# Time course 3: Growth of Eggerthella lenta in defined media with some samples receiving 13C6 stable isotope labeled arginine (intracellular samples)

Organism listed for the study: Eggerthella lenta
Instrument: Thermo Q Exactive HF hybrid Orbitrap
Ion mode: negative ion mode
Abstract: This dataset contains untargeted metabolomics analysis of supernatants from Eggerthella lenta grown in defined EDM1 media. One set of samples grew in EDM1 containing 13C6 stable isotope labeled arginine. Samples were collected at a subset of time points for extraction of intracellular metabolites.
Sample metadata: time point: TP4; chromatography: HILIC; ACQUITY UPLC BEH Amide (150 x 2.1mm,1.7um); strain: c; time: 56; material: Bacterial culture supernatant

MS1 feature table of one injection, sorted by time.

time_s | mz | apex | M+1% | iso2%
149 | 333.839 | 1.5e4 | - | -
150 | 103.040 | 6.5e4 | - | -
150 | 236.079 | 5.4e4 | - | -
150 | 229.874 | 3.2e4 | - | -
150 | 299.866 | 3.0e4 | - | -
150 | 66.010 | 2.9e4 | - | -
151 | 219.846 | 7.9e4 | - | -
151 | 315.834 | 7.0e4 | - | -
151 | 261.893 | 5.0e4 | - | -
151 | 317.831 | 4.9e4 | - | -
151 | 240.911 | 4.5e4 | - | -
151 | 338.859 | 4.0e4 | - | -
151 | 263.890 | 4.0e4 | - | -
151 | 172.868 | 3.2e4 | - | -
151 | 249.922 | 2.7e4 | - | -
151 | 231.997 | 2.3e4 | - | -
151 | 256.822 | 2.2e4 | - | -
151 | 188.112 | 1.7e4 | - | -
151 | 187.909 | 1.5e4 | - | -
151 | 292.870 | 1.4e4 | - | -
151 | 110.025 | 1.4e4 | - | -
151 | 246.928 | 1.4e4 | - | -
151 | 244.897 | 1.3e4 | - | -
151 | 270.943 | 1.3e4 | - | -
151 | 294.897 | 1.2e4 | - | -
152 | 253.093 | 5.5e4 | - | -
152 | 190.978 | 2.4e4 | - | -
152 | 177.903 | 2.1e4 | - | -
152 | 223.909 | 1.6e4 | - | -
152 | 356.830 | 1.5e4 | - | -
152 | 190.918 | 1.5e4 | - | -
152 | 61.986 | 1.3e4 | - | -
152 | 239.852 | 1.3e4 | - | -
152 | 221.875 | 1.3e4 | - | -
152 | 179.841 | 1.2e4 | - | -
153 | 135.011 | 6.9e4 | - | -
154 | 269.845 | 1.7e4 | - | -
154 | 403.832 | 1.4e4 | - | -
154 | 134.014 | 1.3e4 | - | -
154 | 196.853 | 1.3e4 | - | -
154 | 89.005 | 8.9e4 | - | -
154 | 90.988 | 5.0e4 | - | -
154 | 61.979 | 4.0e4 | - | -
154 | 190.879 | 2.4e4 | - | -
154 | 231.866 | 1.8e4 | - | -
154 | 354.032 | 1.6e4 | - | -
154 | 214.822 | 1.4e4 | - | -
154 | 212.087 | 1.3e4 | - | -
154 | 267.875 | 1.3e4 | - | -
154 | 187.814 | 1.3e4 | - | -
155 | 132.015 | 1.7e4 | - | -
156 | 133.012 | 4.9e4 | - | -
156 | 179.046 | 1.4e4 | - | -
157 | 116.072 | 1.0e5 | - | -
157 | 140.986 | 5.3e4 | - | -
160 | 112.988 | 2.7e4 | - | -
161 | 87.045 | 2.8e4 | - | -
161 | 230.960 | 2.5e4 | - | -
162 | 155.002 | 1.9e5 | - | -
162 | 116.072 | 1.1e5 | - | -
162 | 90.988 | 5.2e4 | - | -
162 | 140.986 | 5.0e4 | - | -
162 | 206.032 | 4.8e4 | - | -
162 | 112.964 | 3.6e4 | - | -
162 | 147.066 | 2.9e4 | - | -
162 | 189.038 | 2.0e4 | - | -
162 | 146.971 | 1.5e4 | - | -
162 | 228.884 | 1.3e4 | - | -
162 | 364.874 | 1.2e4 | - | -
163 | 115.015 | 9.0e4 | - | -
163 | 99.009 | 5.4e4 | - | -
163 | 145.031 | 4.1e4 | - | -
163 | 233.046 | 3.5e4 | - | -
163 | 191.073 | 2.8e4 | - | -
163 | 205.050 | 2.7e4 | - | -
163 | 160.047 | 1.8e4 | - | -
163 | 215.905 | 1.8e4 | - | -
163 | 188.075 | 1.4e4 | - | -
163 | 260.916 | 1.4e4 | - | -
163 | 161.043 | 3.3e4 | - | -
163 | 204.054 | 2.2e4 | - | -
164 | 113.008 | 3.6e4 | - | -
164 | 212.134 | 2.0e4 | - | -
164 | 232.049 | 1.7e4 | - | -
166 | 143.933 | 2.3e4 | - | -
166 | 61.991 | 1.4e4 | - | -
167 | 231.879 | 1.6e4 | - | -
167 | 114.020 | 1.3e4 | - | -
167 | 151.023 | 8.1e4 | - | -
167 | 90.988 | 4.3e4 | - | -
167 | 246.026 | 1.8e4 | - | -
167 | 206.018 | 1.7e4 | - | -
167 | 184.993 | 1.4e4 | - | -
168 | 229.882 | 1.6e4 | - | -
168 | 188.112 | 1.4e4 | - | -
169 | 159.009 | 1.0e5 | - | -
169 | 236.079 | 6.3e4 | - | -
169 | 221.026 | 4.7e4 | - | -
169 | 247.029 | 3.9e4 | - | -
169 | 131.014 | 3.4e4 | - | -
169 | 174.060 | 2.6e4 | - | -
169 | 195.011 | 2.5e4 | - | -
169 | 218.014 | 2.2e4 | - | -
169 | 222.026 | 2.2e4 | - | -
169 | 150.023 | 2.1e4 | - | -
169 | 132.016 | 1.7e5 | - | -
169 | 249.021 | 1.0e5 | - | -
169 | 248.025 | 9.7e4 | - | -
169 | 88.009 | 9.4e4 | - | -
169 | 158.012 | 7.4e4 | - | -
169 | 177.019 | 6.1e4 | - | -
169 | 178.018 | 5.3e4 | - | -
169 | 90.988 | 5.2e4 | - | -
169 | 61.980 | 4.8e4 | - | -
169 | 176.023 | 4.8e4 | - | -
169 | 220.030 | 4.7e4 | - | -
169 | 247.005 | 4.1e4 | - | -
169 | 103.025 | 3.9e4 | - | -
169 | 87.009 | 3.6e4 | - | -
169 | 203.016 | 2.9e4 | - | -
169 | 202.019 | 2.9e4 | - | -
169 | 190.880 | 2.4e4 | - | -
169 | 223.022 | 2.4e4 | - | -
169 | 195.027 | 2.4e4 | - | -
169 | 209.834 | 1.9e4 | - | -
169 | 233.009 | 1.8e4 | - | -
169 | 146.906 | 1.8e4 | - | -
169 | 112.981 | 1.7e4 | - | -
169 | 207.018 | 1.7e4 | - | -
169 | 100.954 | 1.6e4 | - | -
169 | 219.033 | 1.6e4 | - | -
169 | 340.855 | 1.5e4 | - | -
169 | 163.006 | 1.5e4 | - | -
169 | 137.991 | 1.4e4 | - | -
169 | 272.005 | 1.4e4 | - | -
169 | 136.014 | 1.3e4 | - | -
169 | 157.051 | 1.3e4 | - | -
169 | 223.849 | 1.2e4 | - | -
170 | 203.021 | 1.3e5 | - | -
170 | 116.072 | 1.2e5 | - | -
170 | 205.840 | 5.8e4 | - | -
170 | 207.837 | 5.5e4 | - | -
170 | 238.913 | 3.4e4 | - | -
170 | 174.024 | 3.1e4 | - | -
170 | 130.017 | 2.8e4 | - | -
170 | 175.020 | 2.8e4 | - | -
170 | 151.020 | 2.6e4 | - | -
172 | 194.031 | 2.4e4 | - | -
172 | 202.025 | 1.2e4 | - | -
172 | 160.936 | 1.0e5 | - | -
172 | 168.013 | 2.5e4 | - | -
172 | 164.984 | 2.5e4 | - | -
172 | 246.009 | 2.4e4 | - | -
172 | 207.010 | 2.0e4 | - | -
172 | 232.013 | 1.9e4 | - | -
172 | 206.013 | 1.9e4 | - | -
172 | 173.028 | 1.6e4 | - | -
172 | 204.943 | 1.5e4 | - | -
172 | 115.021 | 1.2e4 | - | -
173 | 134.014 | 1.2e5 | - | -
173 | 61.010 | 9.4e4 | - | -
173 | 179.015 | 6.9e4 | - | -
173 | 138.988 | 4.8e4 | - | -
173 | 196.008 | 4.6e4 | - | -
173 | 107.013 | 4.6e4 | - | -
173 | 150.026 | 3.8e4 | - | -
173 | 202.998 | 3.6e4 | - | -
173 | 84.009 | 3.4e4 | - | -
173 | 161.007 | 2.5e4 | - | -
173 | 131.019 | 2.4e4 | - | -
173 | 157.016 | 2.4e4 | - | -
173 | 219.010 | 2.2e4 | - | -
173 | 210.990 | 2.1e4 | - | -
173 | 221.852 | 1.5e4 | - | -
173 | 231.866 | 1.5e4 | - | -
173 | 114.990 | 1.5e4 | - | -
173 | 273.002 | 1.4e4 | - | -
173 | 118.005 | 1.3e4 | - | -
174 | 113.007 | 3.1e4 | - | -
174 | 159.939 | 2.6e4 | - | -
174 | 212.130 | 2.1e4 | - | -
174 | 190.975 | 2.0e4 | - | -
174 | 60.014 | 1.9e4 | - | -
174 | 273.882 | 1.3e4 | - | -
175 | 160.011 | 1.6e4 | - | -
177 | 150.002 | 1.6e4 | - | -
177 | 355.850 | 1.4e4 | - | -
177 | 227.980 | 1.3e4 | - | -
177 | 232.000 | 1.2e4 | - | -
178 | 263.853 | 4.1e4 | - | -
178 | 212.019 | 2.4e4 | - | -
178 | 301.826 | 2.0e4 | - | -
178 | 203.093 | 1.8e4 | - | -
178 | 106.017 | 2.3e4 | - | -
178 | 161.936 | 1.3e4 | - | -
179 | 112.964 | 3.4e4 | - | -
180 | 111.020 | 1.7e5 | - | -
180 | 140.986 | 4.9e4 | - | -
180 | 124.982 | 1.4e4 | - | -
181 | 91.020 | 4.6e4 | - | -
181 | 146.972 | 1.3e4 | - | -
182 | 201.983 | 2.0e4 | - | -
184 | 152.002 | 2.3e4 | - | -
184 | 190.055 | 1.5e5 | - | -
187 | 90.989 | 4.1e4 | - | -
187 | 91.000 | 1.9e4 | - | -
187 | 112.981 | 1.5e4 | - | -
188 | 111.020 | 1.8e5 | - | -
190 | 262.856 | 1.3e4 | - | -
191 | 191.056 | 2.0e4 | - | -
191 | 212.005 | 1.3e4 | - | -
193 | 118.051 | 1.3e5 | - | -
193 | 299.829 | 2.0e4 | - | -
194 | 116.072 | 1.1e5 | - | -
194 | 130.051 | 9.5e4 | - | -
194 | 231.995 | 1.3e4 | - | -
195 | 192.933 | 1.2e4 | - | -
199 | 90.988 | 5.5e4 | - | -
199 | 218.104 | 7.8e4 | - | -
199 | 133.012 | 5.4e4 | - | -
199 | 118.926 | 1.5e4 | - | -
199 | 92.920 | 1.2e4 | - | -
201 | 146.971 | 1.6e4 | - | -
202 | 173.040 | 1.3e4 | - | -
202 | 61.997 | 4.3e4 | - | -
202 | 171.043 | 3.5e4 | - | -
202 | 231.999 | 1.6e4 | - | -
202 | 115.004 | 1.3e4 | - | -
203 | 168.067 | 2.3e4 | - | -
203 | 136.895 | 1.5e4 | - | -
203 | 118.926 | 1.4e4 | - | -
204 | 161.914 | 1.7e4 | - | -
206 | 91.020 | 5.0e4 | - | -
206 | 146.941 | 1.4e4 | - | -
207 | 133.051 | 8.9e4 | - | -
207 | 112.965 | 2.6e4 | - | -
207 | 173.046 | 1.8e4 | - | -
207 | 192.911 | 1.4e4 | - | -
208 | 93.046 | 4.7e4 | - | -
209 | 134.014 | 3.5e4 | - | -
209 | 133.012 | 3.5e4 | - | -
209 | 249.922 | 2.5e4 | - | -
209 | 223.909 | 1.7e4 | - | -
209 | 190.879 | 1.6e4 | - | -
209 | 269.845 | 1.3e4 | - | -
209 | 192.933 | 1.2e4 | - | -
210 | 112.990 | 1.4e4 | - | -
211 | 206.922 | 1.4e4 | - | -
211 | 100.953 | 1.4e4 | - | -
211 | 118.927 | 1.3e4 | - | -
212 | 146.971 | 1.4e4 | - | -
213 | 153.869 | 1.6e4 | - | -
213 | 376.813 | 1.5e4 | - | -
214 | 267.875 | 1.2e4 | - | -
215 | 112.988 | 3.6e4 | - | -
215 | 232.859 | 1.2e4 | - | -
215 | 118.926 | 1.4e4 | - | -
215 | 136.892 | 1.2e4 | - | -
216 | 140.986 | 6.3e4 | - | -
216 | 112.981 | 1.6e4 | - | -
216 | 91.030 | 1.6e4 | - | -
217 | 117.919 | 2.2e4 | - | -
217 | 212.018 | 2.2e4 | - | -
217 | 231.051 | 1.5e4 | - | -
217 | 231.866 | 1.4e4 | - | -
217 | 101.981 | 1.3e4 | - | -
218 | 112.990 | 1.5e4 | - | -
218 | 351.868 | 1.2e4 | - | -
218 | 177.903 | 2.4e4 | - | -
218 | 169.051 | 2.0e4 | - | -
219 | 223.900 | 1.2e4 | - | -
220 | 163.897 | 5.2e4 | - | -
220 | 316.910 | 3.0e4 | - | -
220 | 113.009 | 2.6e4 | - | -
220 | 212.134 | 2.0e4 | - | -
220 | 150.916 | 1.3e4 | - | -
220 | 270.943 | 1.3e4 | - | -
221 | 169.834 | 2.8e4 | - | -
221 | 356.829 | 1.7e4 | - | -
222 | 213.879 | 1.7e4 | - | -
223 | 117.013 | 1.4e4 | - | -
223 | 112.981 | 1.2e4 | - | -
224 | 140.986 | 5.6e4 | - | -
224 | 128.010 | 3.8e4 | - | -
224 | 229.039 | 2.3e4 | - | -
224 | 91.000 | 1.8e4 | - | -
224 | 231.999 | 1.6e4 | - | -
224 | 187.910 | 1.3e4 | - | -
224 | 205.940 | 1.3e4 | - | -
224 | 146.971 | 1.3e4 | - | -
224 | 113.007 | 3.1e4 | - | -
224 | 212.130 | 2.1e4 | - | -
224 | 194.906 | 1.5e4 | - | -
225 | 231.995 | 1.5e4 | - | -
225 | 268.904 | 1.2e4 | - | -
226 | 216.944 | 1.7e5 | - | -
226 | 118.051 | 1.5e5 | - | -
226 | 259.816 | 1.4e5 | - | -
226 | 197.808 | 1.3e5 | - | -
226 | 195.811 | 1.0e5 | - | -
226 | 277.861 | 8.9e4 | - | -
226 | 241.885 | 8.0e4 | - | -
226 | 282.841 | 5.1e4 | - | -
226 | 199.942 | 4.6e4 | - | -
226 | 299.866 | 4.0e4 | - | -
226 | 185.007 | 3.8e4 | - | -
226 | 284.838 | 3.6e4 | - | -
226 | 221.903 | 3.1e4 | - | -
226 | 208.912 | 3.1e4 | - | -
226 | 253.827 | 3.0e4 | - | -
226 | 288.966 | 2.7e4 | - | -
226 | 284.932 | 2.6e4 | - | -
226 | 218.945 | 2.3e4 | - | -
226 | 261.942 | 2.3e4 | - | -
226 | 172.954 | 2.1e4 | - | -
226 | 296.930 | 2.0e4 | - | -
226 | 229.901 | 1.7e4 | - | -
226 | 231.012 | 1.7e4 | - | -
226 | 237.931 | 1.6e4 | - | -
226 | 221.875 | 1.6e4 | - | -
226 | 301.863 | 1.5e4 | - | -
226 | 379.865 | 1.5e4 | - | -
226 | 325.935 | 1.5e4 | - | -
226 | 146.907 | 1.5e4 | - | -
226 | 356.172 | 1.3e4 | - | -
226 | 237.916 | 1.3e4 | - | -
227 | 143.035 | 2.0e5 | 7 | -
227 | 73.030 | 1.6e5 | - | -
227 | 99.009 | 1.3e5 | - | -
227 | 206.915 | 1.2e5 | - | -
227 | 201.997 | 9.3e4 | - | -
227 | 279.858 | 7.9e4 | - | -
227 | 233.936 | 6.7e4 | - | -
227 | 257.948 | 6.5e4 | - | -
227 | 199.805 | 5.6e4 | - | -
227 | 243.881 | 4.8e4 | - | -
227 | 99.045 | 4.5e4 | - | -
227 | 161.026 | 4.4e4 | - | -
227 | 224.827 | 4.2e4 | - | -
227 | 235.919 | 4.1e4 | - | -
227 | 256.822 | 3.2e4 | - | -
227 | 257.028 | 3.0e4 | - | -
227 | 269.911 | 2.8e4 | - | -
227 | 281.855 | 2.7e4 | - | -
227 | 245.948 | 2.0e4 | - | -
227 | 301.896 | 1.9e4 | - | -
227 | 174.978 | 1.9e4 | - | -
227 | 311.925 | 1.7e4 | - | -
227 | 364.875 | 1.4e4 | - | -
227 | 235.935 | 1.4e4 | - | -
227 | 201.802 | 1.4e4 | - | -
227 | 260.970 | 1.3e4 | - | -
227 | 310.948 | 1.3e4 | - | -
227 | 196.853 | 2.0e4 | - | -
227 | 298.931 | 1.9e4 | - | -
227 | 242.892 | 1.3e4 | - | -
227 | 160.030 | 1.3e4 | - | -
230 | 116.997 | 6.4e4 | - | -
230 | 117.025 | 4.0e4 | - | -
230 | 258.819 | 2.9e4 | - | -
230 | 91.007 | 2.1e4 | - | -
230 | 89.041 | 1.9e4 | - | -
230 | 117.027 | 1.6e4 | - | -
230 | 117.022 | 5.3e4 | - | -
231 | 89.009 | 1.9e4 | - | -
232 | 122.025 | 5.3e4 | - | -
232 | 273.901 | 1.3e4 | - | -
233 | 171.947 | 1.6e5 | - | -
233 | 261.893 | 4.9e4 | - | -
233 | 167.837 | 2.3e4 | - | -
233 | 112.981 | 1.3e4 | - | -
233 | 146.972 | 1.3e4 | - | -
233 | 231.870 | 1.5e4 | - | -
233 | 233.947 | 1.3e4 | - | -
233 | 217.878 | 1.2e4 | - | -
235 | 115.021 | 7.6e4 | - | -
235 | 112.981 | 1.6e4 | - | -
235 | 339.200 | 1.3e4 | - | -
236 | 201.958 | 1.6e4 | - | -
236 | 101.024 | 1.3e4 | - | -
237 | 90.988 | 4.8e4 | - | -
237 | 112.964 | 3.3e4 | - | -
237 | 89.009 | 2.2e4 | - | -
237 | 325.185 | 2.7e4 | 28 | -
237 | 91.019 | 2.5e4 | - | -
237 | 215.886 | 2.4e4 | - | -
239 | 205.940 | 2.0e4 | - | -
239 | 194.856 | 1.7e4 | - | -
239 | 299.919 | 9.3e4 | 14 | -
239 | 315.834 | 8.5e4 | 15 | 70
239 | 188.949 | 8.1e4 | - | -
239 | 219.846 | 6.9e4 | - | -
239 | 91.020 | 5.3e4 | - | -
239 | 140.035 | 5.1e4 | - | -
239 | 221.843 | 4.4e4 | - | -
239 | 113.008 | 4.3e4 | - | -
239 | 90.028 | 4.1e4 | - | -
239 | 178.920 | 3.6e4 | - | -
239 | 61.997 | 3.5e4 | - | -
239 | 145.051 | 2.7e4 | - | -
